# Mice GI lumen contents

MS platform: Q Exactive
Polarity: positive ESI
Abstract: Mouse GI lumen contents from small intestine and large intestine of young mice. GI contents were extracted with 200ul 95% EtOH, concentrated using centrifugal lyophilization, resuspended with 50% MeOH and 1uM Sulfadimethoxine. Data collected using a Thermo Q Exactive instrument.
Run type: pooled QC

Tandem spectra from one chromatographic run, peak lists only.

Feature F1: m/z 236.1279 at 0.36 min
**>60%** 236.128 / 90.977
**25-60%** 213.923 / 183.912
**5-25%** 55.935 / 223.882 / 154.967 / 102.108 / 86.900

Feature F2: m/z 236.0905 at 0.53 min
**>60%** 236.091
**25-60%** 90.977 / 213.923
**5-25%** 183.912 / 218.082 / 172.978 / 55.935 / 208.096 / 81.039 / 144.168 / 151.079 / 121.152
**<5%** 87.947 / 142.006

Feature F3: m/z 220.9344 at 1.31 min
**>60%** 90.977
**<5%** 74.932

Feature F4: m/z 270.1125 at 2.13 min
**>60%** 270.112
**5-25%** 248.901 / 84.960 / 220.906 / 174.901 / 192.911 / 164.899 / 115.018 / 185.912 / 105.975 / 207.780 / 141.098 / 128.055 / 183.043

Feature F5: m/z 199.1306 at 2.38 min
**>60%** 128.951
**25-60%** 199.131 / 158.961 / 131.974 / 135.946
**5-25%** 146.961 / 159.969 / 88.968 / 106.992 / 115.980 / 158.003 / 125.003 / 55.935 / 107.951

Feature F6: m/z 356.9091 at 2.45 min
**>60%** 90.977 / 220.934
**25-60%** 288.921
**5-25%** 86.969 / 180.023 / 248.280 / 114.962 / 222.963 / 293.347 / 159.913 / 102.043 / 309.964 / 111.004 / 209.821

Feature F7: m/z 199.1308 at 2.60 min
**>60%** 128.951
**25-60%** 199.131 / 158.961 / 106.992
**5-25%** 135.945 / 131.975 / 158.003 / 115.979 / 125.003 / 88.968 / 146.962 / 159.969 / 62.982 / 55.935

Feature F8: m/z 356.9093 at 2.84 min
**>60%** 90.977 / 220.935
**5-25%** 288.922 / 74.097 / 321.354 / 235.233 / 333.773 / 56.941 / 242.167
**<5%** 62.956

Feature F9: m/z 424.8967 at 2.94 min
**>60%** 90.977
**25-60%** 220.934 / 288.922
**5-25%** 162.060 / 312.238 / 308.730 / 126.090 / 410.710 / 80.948 / 222.058 / 264.307 / 349.069 / 359.265 / 329.689

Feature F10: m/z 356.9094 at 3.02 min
**>60%** 90.977 / 220.934
**25-60%** 288.921
**<5%** 345.866 / 242.968 / 229.783 / 242.980 / 121.067 / 83.905 / 63.942 / 58.066 / 75.045 / 208.778 / 54.944

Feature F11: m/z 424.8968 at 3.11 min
**>60%** 90.977
**25-60%** 220.934
**5-25%** 288.922 / 294.700 / 91.892 / 205.831 / 306.325 / 88.070
**<5%** 208.890

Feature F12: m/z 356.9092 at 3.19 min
**>60%** 90.977 / 220.934
**5-25%** 288.922
**<5%** 210.148 / 193.874 / 312.161 / 138.941 / 90.056

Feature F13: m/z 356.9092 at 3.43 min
**>60%** 90.977 / 220.934
**25-60%** 288.921
**<5%** 221.939 / 269.749 / 109.854 / 64.928 / 219.887 / 177.870 / 176.013 / 91.016 / 266.000 / 180.087

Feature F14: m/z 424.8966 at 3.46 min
**>60%** 90.977
**25-60%** 220.935 / 288.921
**<5%** 126.957 / 106.043 / 60.942 / 84.117 / 67.050

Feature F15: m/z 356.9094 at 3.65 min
**>60%** 90.977
**25-60%** 220.934
**5-25%** 288.922
**<5%** 309.776 / 327.967 / 82.090 / 150.920 / 223.975 / 276.864 / 313.388 / 91.035 / 137.860 / 263.129 / 70.953

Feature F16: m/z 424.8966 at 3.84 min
**>60%** 90.977 / 220.934
**25-60%** 288.921
**<5%** 114.953 / 292.813 / 159.166 / 192.194 / 122.024 / 362.177 / 62.921

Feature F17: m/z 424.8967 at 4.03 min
**>60%** 90.977 / 220.934
**25-60%** 288.922
**<5%** 308.241 / 234.951 / 391.274 / 173.085 / 147.885 / 53.978 / 145.101 / 106.942

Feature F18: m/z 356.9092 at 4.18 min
**>60%** 90.977 / 220.934
**25-60%** 288.921
**5-25%** 91.891
**<5%** 346.122 / 193.877 / 221.938 / 318.302 / 200.060 / 230.097 / 205.017 / 57.055

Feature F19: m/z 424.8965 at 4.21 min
**>60%** 90.977 / 220.934
**25-60%** 288.922
**<5%** 310.174 / 163.969 / 161.100 / 59.964 / 90.897

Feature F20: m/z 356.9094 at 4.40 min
**>60%** 90.977
**25-60%** 220.935 / 288.922
**<5%** 221.938 / 303.980 / 97.854 / 319.916 / 65.965 / 184.026 / 61.953 / 108.094 / 66.039

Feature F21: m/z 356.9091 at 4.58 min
**>60%** 90.977 / 220.934
**25-60%** 288.922
**<5%** 80.948 / 135.941 / 287.720 / 233.995 / 97.040 / 204.169 / 103.940 / 301.107 / 60.004 / 52.943 / 50.055

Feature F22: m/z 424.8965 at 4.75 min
**>60%** 90.977
**25-60%** 220.934 / 288.922
**<5%** 125.170 / 157.841 / 159.837 / 360.877 / 115.045 / 130.996 / 95.120 / 73.983 / 64.035

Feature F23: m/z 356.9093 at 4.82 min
**>60%** 90.977 / 220.935
**5-25%** 288.922
**<5%** 80.948 / 310.900 / 163.839 / 215.790 / 309.061 / 169.827 / 300.311 / 353.375 / 107.037 / 142.062 / 310.340

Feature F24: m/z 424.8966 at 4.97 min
**>60%** 90.977
**25-60%** 220.935
**5-25%** 288.922 / 89.060 / 195.123 / 384.162
**<5%** 265.790 / 308.310 / 398.479 / 223.238 / 95.892 / 386.986 / 175.874 / 162.828

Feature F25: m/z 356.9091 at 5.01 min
**>60%** 90.977 / 220.934
**5-25%** 288.921
**<5%** 226.983 / 87.044 / 140.843 / 311.036 / 91.980 / 234.992 / 112.004 / 304.828 / 105.985 / 247.144 / 73.033

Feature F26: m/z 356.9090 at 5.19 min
**>60%** 90.977 / 220.934
**25-60%** 288.922
**5-25%** 91.891
**<5%** 274.902 / 163.076 / 82.945

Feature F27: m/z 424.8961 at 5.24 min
**>60%** 90.977 / 220.934
**25-60%** 288.921
**5-25%** 255.289 / 141.143 / 241.305 / 158.964 / 287.038 / 110.904 / 80.948
**<5%** 83.925 / 91.980 / 224.246 / 101.011

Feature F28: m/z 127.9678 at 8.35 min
**>60%** 86.006 / 111.968
**25-60%** 77.001
**5-25%** 112.967 / 86.941
**<5%** 95.012 / 98.013 / 116.972 / 85.007 / 104.952

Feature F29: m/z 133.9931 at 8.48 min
**>60%** 90.001 / 71.029
**25-60%** 64.928 / 123.964 / 51.940 / 89.002 / 83.930 / 91.000
**5-25%** 62.024 / 99.006 / 85.945 / 92.950 / 119.957 / 84.960

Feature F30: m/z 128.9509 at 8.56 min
**>60%** 87.004 / 113.964
**25-60%** 77.999
**5-25%** 86.006
**<5%** 111.968 / 88.953 / 77.001 / 96.009 / 112.967
